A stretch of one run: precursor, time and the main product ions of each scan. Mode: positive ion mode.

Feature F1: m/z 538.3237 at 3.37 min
pk 106.0502 73
pk 116.0728 103
pk 120.0759 70
pk 166.0867 129
pk 169.1375 65
pk 181.0951 57
pk 195.1166 121
pk 197.1269 83
pk 213.1190 58
pk 213.1591 76
pk 214.1236 81
pk 215.1378 1000
pk 217.0811 59
pk 217.1312 68
pk 225.1651 59
pk 229.1537 440
pk 230.1141 111
pk 232.1284 57
pk 244.1269 72
pk 245.1309 62
pk 284.1203 69
pk 298.2064 56
pk 308.2082 69
pk 328.2244 170
pk 426.2327 63
pk 426.7375 56
pk 478.7888 61
pk 538.3224 98

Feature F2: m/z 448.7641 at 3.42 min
pk 116.0704 1000
pk 121.0835 124
pk 148.0678 180
pk 151.0508 225
pk 171.0751 138
pk 171.1482 415
pk 199.1400 154
pk 205.0962 259
pk 217.1320 166
pk 222.1205 344
pk 231.1423 125
pk 238.1306 124
pk 244.1269 265
pk 245.1266 116
pk 247.1288 122
pk 250.1178 343
pk 277.1059 138
pk 284.1299 161
pk 298.1743 124
pk 299.1803 145
pk 327.6840 121
pk 342.1842 336
pk 357.2168 119
pk 369.2245 183
pk 396.2236 135
pk 428.1591 122
pk 428.2016 117
pk 446.2547 206

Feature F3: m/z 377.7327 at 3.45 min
pk 116.0697 168
pk 166.1234 56
pk 169.1307 136
pk 183.1490 132
pk 184.1527 58
pk 195.1478 172
pk 197.1010 69
pk 197.1311 97
pk 218.1369 63
pk 223.1364 60
pk 225.1722 55
pk 229.1081 54
pk 229.1535 1000
pk 230.1566 89
pk 231.1560 51
pk 244.1315 75
pk 254.1996 53
pk 263.1146 48
pk 263.1406 148
pk 264.1315 51
pk 265.1644 77
pk 282.1890 179
pk 290.1413 181
pk 296.1927 87
pk 312.2019 58
pk 319.1365 73
pk 345.2276 51
pk 376.1947 60

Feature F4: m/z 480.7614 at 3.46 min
pk 110.0716 99
pk 116.0711 468
pk 136.0713 148
pk 147.0757 105
pk 165.0411 91
pk 183.1172 104
pk 183.1478 292
pk 185.1595 220
pk 197.1266 149
pk 198.1343 103
pk 203.0988 178
pk 211.1503 161
pk 213.1558 131
pk 215.1352 132
pk 217.1316 137
pk 219.1331 96
pk 226.1138 177
pk 227.1026 128
pk 229.1506 247
pk 230.1534 108
pk 235.1467 321
pk 244.1270 1000
pk 245.1277 289
pk 252.1437 166
pk 263.1414 390
pk 264.1449 183
pk 454.2587 183
pk 455.2757 92

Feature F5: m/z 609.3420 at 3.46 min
pk 116.0699 434
pk 120.0782 86
pk 183.1483 227
pk 209.0900 74
pk 211.1489 87
pk 213.0887 113
pk 213.1585 122
pk 215.1372 151
pk 217.1328 112
pk 226.1220 84
pk 229.1560 818
pk 230.1127 1000
pk 230.1557 211
pk 231.1154 94
pk 232.1216 72
pk 233.1277 109
pk 244.1272 197
pk 245.1208 131
pk 261.1285 109
pk 279.1419 89
pk 287.1127 143
pk 287.1496 104
pk 317.1347 81
pk 326.2102 159
pk 337.2222 95
pk 376.1887 83
pk 477.2574 76
pk 594.3298 146

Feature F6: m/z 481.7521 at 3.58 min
pk 106.0509 342
pk 116.0701 425
pk 120.0383 224
pk 120.0765 705
pk 213.1630 209
pk 215.1383 422
pk 217.1304 652
pk 223.0747 242
pk 223.1042 903
pk 227.1017 333
pk 229.1271 254
pk 229.1508 1000
pk 234.1209 251
pk 245.1250 310
pk 251.1400 201
pk 268.1615 363
pk 316.1665 286
pk 317.1992 192
pk 322.1798 224
pk 326.1613 608
pk 326.1984 313
pk 337.1665 307
pk 363.2391 192
pk 374.1740 251
pk 427.2037 215
pk 479.2307 195
pk 479.2835 366
pk 480.1720 192

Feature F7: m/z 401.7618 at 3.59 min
pk 86.0919 34
pk 88.0414 34
pk 116.0678 212
pk 136.0751 58
pk 178.1333 64
pk 206.1289 33
pk 211.1404 38
pk 218.1323 49
pk 223.1522 148
pk 229.1526 1000
pk 230.1587 103
pk 234.1161 37
pk 235.1255 37
pk 243.1356 35
pk 244.1331 33
pk 249.0905 73
pk 251.1496 425
pk 261.1375 49
pk 291.2043 36
pk 307.1769 34
pk 331.1401 37
pk 356.1615 40
pk 362.1851 39
pk 364.2307 190
pk 365.2359 109
pk 376.1919 134
pk 377.2005 58
pk 397.2300 34

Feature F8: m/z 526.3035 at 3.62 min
pk 116.0718 290
pk 171.0912 345
pk 215.1392 601
pk 217.1263 77
pk 227.1193 112
pk 227.1554 323
pk 229.1272 131
pk 229.1554 639
pk 230.1123 97
pk 244.1208 152
pk 244.1840 73
pk 249.1367 86
pk 250.1578 90
pk 255.1484 112
pk 256.1485 76
pk 264.1323 108
pk 284.1736 141
pk 296.1167 92
pk 302.1513 81
pk 312.1724 358
pk 326.2020 86
pk 337.2224 81
pk 395.2223 349
pk 396.2245 116
pk 413.2172 124
pk 495.2213 81
pk 524.2969 89
pk 526.3015 1000

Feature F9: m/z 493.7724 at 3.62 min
pk 116.0386 69
pk 116.0702 1000
pk 117.0717 99
pk 136.0751 83
pk 195.1132 115
pk 197.1276 75
pk 199.1421 66
pk 211.1453 71
pk 217.1364 211
pk 218.1385 68
pk 229.1544 236
pk 235.1173 70
pk 235.1428 164
pk 244.1270 103
pk 245.1316 209
pk 247.1464 81
pk 251.1507 72
pk 263.1418 155
pk 318.1446 92
pk 336.1578 63
pk 337.2183 63
pk 338.2246 63
pk 358.1894 83
pk 365.2126 214
pk 379.6921 65
pk 383.2388 97
pk 399.2044 97
pk 491.2314 129

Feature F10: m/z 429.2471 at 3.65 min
pk 116.0676 475
pk 133.0619 196
pk 156.0866 283
pk 158.0912 211
pk 179.1270 180
pk 185.0672 301
pk 209.1077 205
pk 210.1280 202
pk 211.1474 177
pk 215.1373 217
pk 216.1421 193
pk 227.1530 261
pk 228.1644 183
pk 229.1531 550
pk 241.1601 180
pk 244.1259 202
pk 250.0206 177
pk 251.1440 186
pk 267.1336 205
pk 296.0964 230
pk 298.1699 1000
pk 299.1081 301
pk 312.1089 183
pk 312.1654 264
pk 316.1676 177
pk 324.0980 189
pk 345.1460 183
pk 429.2460 770

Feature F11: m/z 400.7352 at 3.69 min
pk 86.0927 116
pk 116.0694 1000
pk 118.0713 70
pk 118.0893 192
pk 169.1372 57
pk 170.1015 71
pk 174.1294 65
pk 175.1052 78
pk 179.1158 71
pk 181.0983 73
pk 183.1471 88
pk 218.1247 71
pk 220.0409 70
pk 224.1060 58
pk 229.1564 212
pk 230.1564 64
pk 234.1058 61
pk 244.1277 109
pk 256.1558 62
pk 267.1132 57
pk 274.1498 109
pk 279.1433 60
pk 296.1883 59
pk 297.1793 81
pk 332.1331 58
pk 340.0994 61
pk 362.1765 190
pk 376.0826 57

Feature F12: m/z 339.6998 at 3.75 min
pk 86.0926 60
pk 105.0322 68
pk 114.0903 41
pk 116.0402 56
pk 116.0694 1000
pk 117.0740 156
pk 168.0751 47
pk 183.1507 52
pk 184.0893 36
pk 185.1049 240
pk 186.1108 40
pk 195.0914 174
pk 197.1088 36
pk 212.1175 600
pk 213.1169 59
pk 223.0889 111
pk 227.1245 49
pk 229.1671 38
pk 234.1373 39
pk 266.1408 44
pk 280.1843 107
pk 281.1296 38
pk 294.1777 36
pk 308.1838 67
pk 325.1376 43
pk 325.2042 251
pk 326.2071 202
pk 336.1688 44

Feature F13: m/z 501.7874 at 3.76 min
pk 116.0701 329
pk 155.0833 95
pk 183.1465 184
pk 185.1637 189
pk 188.0705 88
pk 198.1284 77
pk 199.1805 92
pk 213.1560 116
pk 214.1670 81
pk 217.1366 143
pk 229.1237 143
pk 229.1549 1000
pk 230.1614 152
pk 233.1259 111
pk 243.1335 88
pk 245.1055 94
pk 245.1317 147
pk 246.1317 121
pk 251.1416 85
pk 279.1712 112
pk 284.1351 97
pk 286.1793 168
pk 338.2096 113
pk 342.1821 83
pk 376.2276 311
pk 383.2264 305
pk 384.2393 182
pk 399.2103 124

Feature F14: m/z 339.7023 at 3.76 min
pk 105.0295 119
pk 110.0639 78
pk 116.0362 90
pk 116.0713 1000
pk 117.0728 143
pk 129.0989 77
pk 143.0955 75
pk 170.0690 109
pk 174.0997 65
pk 183.0898 134
pk 184.0951 103
pk 185.0977 163
pk 186.1076 110
pk 195.0670 96
pk 211.1432 78
pk 212.0776 107
pk 212.1183 990
pk 213.1218 203
pk 223.0889 113
pk 226.1051 72
pk 229.1533 105
pk 233.1604 100
pk 237.0451 85
pk 257.1377 77
pk 258.0639 68
pk 280.1799 190
pk 296.1146 147
pk 325.2018 331

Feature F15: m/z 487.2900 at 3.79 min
pk 86.0999 273
pk 116.0666 252
pk 169.0978 329
pk 169.1309 301
pk 177.1043 304
pk 181.0643 248
pk 188.0614 238
pk 199.1076 241
pk 207.0850 234
pk 212.0967 280
pk 215.1420 413
pk 219.1153 329
pk 229.1510 755
pk 230.1649 329
pk 231.1661 325
pk 241.1618 273
pk 257.1261 325
pk 263.1413 437
pk 271.0669 248
pk 272.1662 332
pk 273.0981 238
pk 296.1676 290
pk 326.2129 399
pk 342.1801 238
pk 388.2329 231
pk 428.2847 255
pk 451.1997 234
pk 487.2838 1000

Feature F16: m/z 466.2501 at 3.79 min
pk 114.0961 271
pk 116.0730 661
pk 118.0911 316
pk 130.0317 280
pk 155.0778 339
pk 163.0789 417
pk 166.0608 280
pk 170.1479 372
pk 171.1512 271
pk 183.1555 284
pk 192.1216 326
pk 217.1324 771
pk 229.1518 1000
pk 230.1596 376
pk 239.0826 917
pk 245.1319 349
pk 249.1311 307
pk 263.1512 385
pk 277.1525 427
pk 279.1513 362
pk 286.1811 422
pk 288.1375 303
pk 310.2189 275
pk 314.1284 463
pk 318.1816 293
pk 383.2363 427
pk 390.2393 293
pk 399.1999 665

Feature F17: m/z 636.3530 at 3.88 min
pk 116.0669 156
pk 120.0796 260
pk 166.0862 1000
pk 167.0885 234
pk 171.1480 177
pk 199.1109 162
pk 199.1432 504
pk 200.1486 177
pk 215.1380 207
pk 228.1060 172
pk 229.1531 802
pk 230.1143 272
pk 234.1358 160
pk 244.1239 189
pk 245.0999 247
pk 265.1169 141
pk 265.1577 216
pk 310.2050 147
pk 342.1873 189
pk 343.1720 139
pk 376.1863 209
pk 383.2449 194
pk 427.2611 183
pk 491.2469 605
pk 492.2343 141
pk 583.3280 398
pk 584.3304 139
pk 636.3580 162

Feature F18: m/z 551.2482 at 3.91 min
pk 118.0897 215
pk 120.0678 224
pk 181.0576 173
pk 185.1675 221
pk 200.1344 306
pk 201.1280 182
pk 211.1458 179
pk 212.1263 197
pk 217.1251 182
pk 219.1527 173
pk 225.1541 200
pk 229.1502 330
pk 230.1176 1000
pk 230.1609 318
pk 235.1189 236
pk 244.1299 370
pk 245.1069 685
pk 263.1365 397
pk 300.1795 182
pk 308.1542 179
pk 326.2126 567
pk 337.2240 212
pk 360.1943 249
pk 368.6589 182
pk 420.1623 267
pk 422.2593 203
pk 482.2107 209
pk 534.2427 215

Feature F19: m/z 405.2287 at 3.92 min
pk 101.0734 100
pk 116.0659 103
pk 118.0704 111
pk 130.0604 152
pk 144.1057 126
pk 147.0784 222
pk 149.0778 99
pk 169.1342 217
pk 195.1552 167
pk 223.0549 102
pk 223.1387 192
pk 226.0969 143
pk 227.1059 138
pk 229.1331 181
pk 232.1423 123
pk 239.1770 160
pk 243.1444 161
pk 244.1292 1000
pk 245.1242 243
pk 257.1256 119
pk 311.1362 100
pk 322.1940 103
pk 324.2017 172
pk 336.2232 151
pk 342.2201 211
pk 370.2106 245
pk 391.2700 153
pk 392.2830 134

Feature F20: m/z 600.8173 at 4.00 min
pk 118.0809 160
pk 217.1201 267
pk 225.0850 145
pk 226.1164 143
pk 229.1523 1000
pk 230.1144 331
pk 244.1247 203
pk 247.1410 188
pk 284.1008 171
pk 286.1733 197
pk 294.1341 224
pk 296.1892 203
pk 312.1648 273
pk 315.1811 169
pk 326.2019 147
pk 329.1577 145
pk 371.2160 216
pk 379.1916 147
pk 383.2241 808
pk 384.2316 276
pk 396.1055 147
pk 408.1875 237
pk 411.2271 782
pk 412.2316 649
pk 530.3120 160
pk 546.1382 156
pk 574.2681 226
pk 575.3020 248

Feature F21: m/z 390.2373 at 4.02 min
pk 119.0697 288
pk 149.0293 452
pk 158.0925 432
pk 160.0824 274
pk 188.1048 377
pk 188.1203 418
pk 188.1497 247
pk 231.1408 856
pk 245.1397 288
pk 273.1583 1000
pk 277.0766 322
pk 277.1071 349
pk 277.1546 459
pk 343.1209 274
pk 353.1309 253
pk 388.2274 247

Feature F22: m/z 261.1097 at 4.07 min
pk 261.0490 99
pk 261.1082 1000

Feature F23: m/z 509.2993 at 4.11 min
pk 86.0934 203
pk 110.0734 168
pk 133.0574 209
pk 167.1184 171
pk 185.1625 206
pk 212.0824 187
pk 215.1336 161
pk 217.1437 215
pk 226.0791 180
pk 227.0808 180
pk 227.1137 193
pk 229.1503 563
pk 231.1126 165
pk 234.1573 203
pk 244.1184 206
pk 245.0738 184
pk 245.1140 222
pk 255.1156 291
pk 263.0241 282
pk 280.1647 193
pk 281.1167 193
pk 281.1484 1000
pk 282.1550 310
pk 283.1261 212
pk 362.1787 231
pk 366.2443 456
pk 394.2354 288
pk 395.2433 392

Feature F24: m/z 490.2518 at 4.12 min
pk 102.0527 140
pk 110.0722 162
pk 116.0730 325
pk 169.1151 144
pk 174.0971 117
pk 181.0965 133
pk 209.1180 108
pk 211.1055 93
pk 219.1623 111
pk 229.1558 1000
pk 230.1478 99
pk 234.1280 133
pk 234.1534 97
pk 244.1115 88
pk 247.1075 153
pk 261.1149 124
pk 263.1365 97
pk 279.1634 88
pk 296.1124 104
pk 300.1944 120
pk 348.0890 95
pk 358.1548 122
pk 359.1664 176
pk 365.1482 153
pk 407.7261 140
pk 465.1790 108
pk 483.2686 104
pk 488.2590 95

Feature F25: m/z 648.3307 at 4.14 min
pk 117.0798 218
pk 183.0829 181
pk 214.1164 339
pk 215.1372 346
pk 229.1151 226
pk 229.1537 1000
pk 231.1234 218
pk 243.1354 192
pk 251.1404 218
pk 252.1336 239
pk 261.1411 181
pk 295.1176 808
pk 296.1119 181
pk 308.1961 244
pk 322.1716 186
pk 326.2067 336
pk 344.1744 283
pk 374.1909 215
pk 377.2221 192
pk 392.2008 181
pk 425.6512 249
pk 438.1676 399
pk 505.2463 276
pk 551.2538 289
pk 552.2764 252
pk 568.2874 179
pk 646.3196 234
pk 646.3376 247

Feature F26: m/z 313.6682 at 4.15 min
pk 109.1040 35
pk 110.1070 37
pk 116.0710 404
pk 125.0919 42
pk 155.1561 31
pk 160.0276 40
pk 160.0499 111
pk 173.1193 43
pk 178.0546 76
pk 183.1251 36
pk 183.1496 117
pk 188.0473 179
pk 198.1360 32
pk 200.1665 92
pk 205.0718 87
pk 205.9995 32
pk 206.0561 195
pk 211.1480 34
pk 212.1426 42
pk 217.0746 91
pk 255.1098 43
pk 255.1300 29
pk 273.1336 1000
pk 274.1371 181
pk 294.2369 32
pk 295.2203 91
pk 301.1317 363
pk 302.1371 34

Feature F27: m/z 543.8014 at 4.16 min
pk 116.0685 1000
pk 120.0233 172
pk 133.0402 172
pk 136.0725 275
pk 151.9808 259
pk 172.0843 227
pk 179.1210 288
pk 183.1432 243
pk 187.1082 230
pk 207.1135 696
pk 220.0876 198
pk 220.2749 201
pk 228.1077 195
pk 229.1553 534
pk 233.1448 393
pk 245.1082 256
pk 251.1028 188
pk 255.1108 204
pk 255.1317 240
pk 268.1096 179
pk 281.1217 192
pk 284.1509 179
pk 296.0932 386
pk 336.1869 179
pk 359.1252 204
pk 413.2036 217
pk 441.7584 214
pk 462.2844 220

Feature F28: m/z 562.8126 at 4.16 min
pk 116.0735 348
pk 118.0817 218
pk 168.1022 194
pk 169.1085 163
pk 171.1355 230
pk 171.1476 271
pk 173.1273 173
pk 183.1152 166
pk 195.1131 235
pk 199.0883 192
pk 199.1102 240
pk 199.1427 336
pk 211.1371 209
pk 227.1050 266
pk 227.1482 194
pk 229.1555 273
pk 230.1610 307
pk 245.1240 602
pk 257.0889 170
pk 263.1417 161
pk 267.1717 271
pk 295.1627 415
pk 344.1823 1000
pk 345.1847 180
pk 346.1746 197
pk 455.2643 242
pk 472.2983 185
pk 561.2749 189

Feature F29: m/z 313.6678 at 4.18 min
pk 86.0855 135
pk 116.0706 1000
pk 117.0708 121
pk 133.0599 148
pk 171.0959 103
pk 173.1225 260
pk 178.0658 210
pk 183.1543 224
pk 188.0462 146
pk 200.1617 148
pk 205.0762 180
pk 206.0597 100
pk 211.1443 116
pk 212.1367 132
pk 217.0651 119
pk 241.1979 132
pk 258.1534 87
pk 273.1357 940
pk 274.1366 176
pk 275.1297 91
pk 277.2169 384
pk 279.2298 91
pk 284.0569 98
pk 295.2218 130
pk 296.2560 96
pk 297.2650 171
pk 301.1284 578
pk 304.1300 155

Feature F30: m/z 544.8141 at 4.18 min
pk 116.0688 1000
pk 178.0960 57
pk 208.1218 64
pk 211.1439 155
pk 213.1223 70
pk 216.1340 59
pk 218.0784 57
pk 221.1263 79
pk 222.1164 71
pk 229.1548 480
pk 233.1366 193
pk 234.1148 127
pk 245.1101 59
pk 261.1415 127
pk 263.1343 99
pk 296.0969 64
pk 308.1692 60
pk 326.2135 95
pk 327.2147 117
pk 342.1947 70
pk 358.1920 146
pk 365.1483 91
pk 386.1765 58
pk 387.1964 62
pk 432.2266 58
pk 456.2823 60
pk 501.2978 63
pk 503.2421 68

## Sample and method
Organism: Staphylococcus epidermidis
Acquired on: maXis
Medium: Tryptic Soy Broth
Material: bacterial culture supernatant extract
Extract: methanol
Setting: healthy human skin isolate
Data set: Staphylococcus healthy skin isolates
MassIVE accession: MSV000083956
